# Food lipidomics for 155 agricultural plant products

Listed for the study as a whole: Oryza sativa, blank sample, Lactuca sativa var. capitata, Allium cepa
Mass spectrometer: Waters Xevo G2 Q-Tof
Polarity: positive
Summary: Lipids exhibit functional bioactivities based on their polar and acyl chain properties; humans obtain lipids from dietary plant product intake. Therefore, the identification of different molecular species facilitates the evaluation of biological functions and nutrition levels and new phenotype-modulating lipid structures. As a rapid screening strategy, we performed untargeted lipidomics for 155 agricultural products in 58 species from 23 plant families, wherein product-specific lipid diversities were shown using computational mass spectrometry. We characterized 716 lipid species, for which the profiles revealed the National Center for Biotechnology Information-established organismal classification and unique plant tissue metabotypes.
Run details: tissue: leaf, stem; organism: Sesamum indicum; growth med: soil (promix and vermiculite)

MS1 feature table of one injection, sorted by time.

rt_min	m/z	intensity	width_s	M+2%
1.74	410.3449	5.9e2	3	-
1.74	207.1606	3.6e2	3	-
1.74	205.1588	1.1e3	3	-
1.74	538.3547	4.6e2	3	-
1.74	945.7105	4.4e2	3	-
1.74	1035.6058	3.0e2	2	-
1.75	496.3469	1.1e3	5	-
1.75	658.4139	8.5e2	2	-
1.75	111.0939	3.5e2	5	-
1.75	1470.9676	3.4e2	2	-
1.75	275.1677	5.8e2	2	-
1.75	903.5085	3.6e2	1	-
1.76	945.7276	4.9e2	2	-
1.76	632.3930	3.2e2	3	-
1.76	301.2200	3.2e2	2	-
1.76	838.5278	8.1e2	3	-
1.76	675.4523	4.2e2	3	-
1.76	1472.0147	3.4e2	3	-
1.76	968.7211	3.4e2	2	-
1.76	1035.6388	2.9e2	2	-
1.77	617.4149	7.0e2	6	-
1.77	492.3900	3.6e2	2	-
1.77	128.1068	3.6e2	4	-
1.77	848.4896	3.5e2	2	-
1.77	538.3464	3.3e2	3	-
1.77	855.5280	3.2e2	2	-
1.78	492.3147	3.2e2	4	-
1.78	856.5446	7.7e2	3	-
1.78	203.0569	6.5e2	3	-
1.78	585.4314	5.3e2	6	-
1.78	771.4746	5.3e2	1	-
1.78	181.1264	3.9e2	4	-
1.78	805.5110	3.8e2	2	-
1.79	188.9591	8.4e2	5	-
1.79	1013.8087	7.5e2	4	-
1.79	190.9600	4.8e2	7	-
1.79	857.5421	4.3e2	3	-
1.79	199.1729	3.4e2	2	-
1.79	840.5345	1.1e3	3	-
1.79	1009.3078	9.9e2	2	-
1.79	574.3634	7.4e2	3	-
1.79	1346.0599	7.0e2	3	-
1.79	420.2924	6.3e2	4	-
1.79	1013.7814	5.5e2	3	-
1.79	367.2646	4.8e2	3	-
1.79	385.2577	4.1e2	4	-
1.79	1345.3960	4.0e2	2	-
1.79	1350.3735	4.0e2	4	-
1.79	1350.7486	3.7e2	2	-
1.79	860.4741	3.4e2	1	-
1.80	1013.5548	1.2e3	3	-
1.80	742.4722	1.1e3	3	-
1.80	456.3480	7.8e2	2	-
1.80	420.2993	7.0e2	2	-
1.80	533.3603	5.0e2	3	-
1.80	854.5431	4.2e2	3	-
1.80	845.5125	4.0e2	3	-
1.80	785.4268	3.1e2	3	-
1.80	1351.0702	3.0e2	2	-
1.80	1014.0590	6.8e2	4	-
1.81	1010.3032	1.0e3	4	-
1.81	1012.8126	5.6e2	1	-
1.82	574.3727	8.3e2	5	-
1.82	585.4173	4.2e2	4	-
1.82	855.5265	3.1e2	2	-
1.83	532.3512	1.5e3	4	-
1.83	560.3515	4.1e2	3	-
1.83	743.4765	3.4e2	4	-
1.83	391.2808	8.5e2	2	-
1.83	547.3792	8.3e2	3	-
1.83	603.4014	5.8e2	1	-
1.83	620.4113	5.5e2	4	-
1.83	1010.5680	4.2e2	3	-
1.84	615.4080	3.3e2	2	-
1.84	633.4113	3.0e2	3	-
1.85	672.4394	1.0e3	2	-
1.85	741.4659	3.4e2	2	-
1.85	301.2146	3.1e2	4	-
1.85	238.1621	3.1e2	2	-
1.85	114.0941	3.6e2	3	-
1.85	169.1272	3.2e2	2	-
1.85	602.4270	6.1e2	5	-
1.85	742.4446	5.3e2	3	-
1.85	747.4141	4.7e2	5	-
1.86	1010.3140	7.2e2	1	-
1.86	615.4017	5.9e2	3	-
1.86	170.1329	5.0e2	4	-
1.86	181.1215	6.5e2	5	-
1.86	617.4237	5.1e2	6	-
1.86	199.1708	4.9e2	2	-
1.87	1013.5555	5.7e2	2	-
1.87	634.4242	3.8e2	2	-
1.87	584.4200	3.6e2	2	-
1.87	758.4702	3.0e2	3	-
1.87	1013.0176	2.9e2	2	-
1.87	742.4746	1.0e3	4	-
1.87	149.9332	6.7e2	7	-
1.87	1009.7974	5.3e2	1	-
1.87	497.3546	3.8e2	1	-
1.88	602.4182	8.4e2	4	-
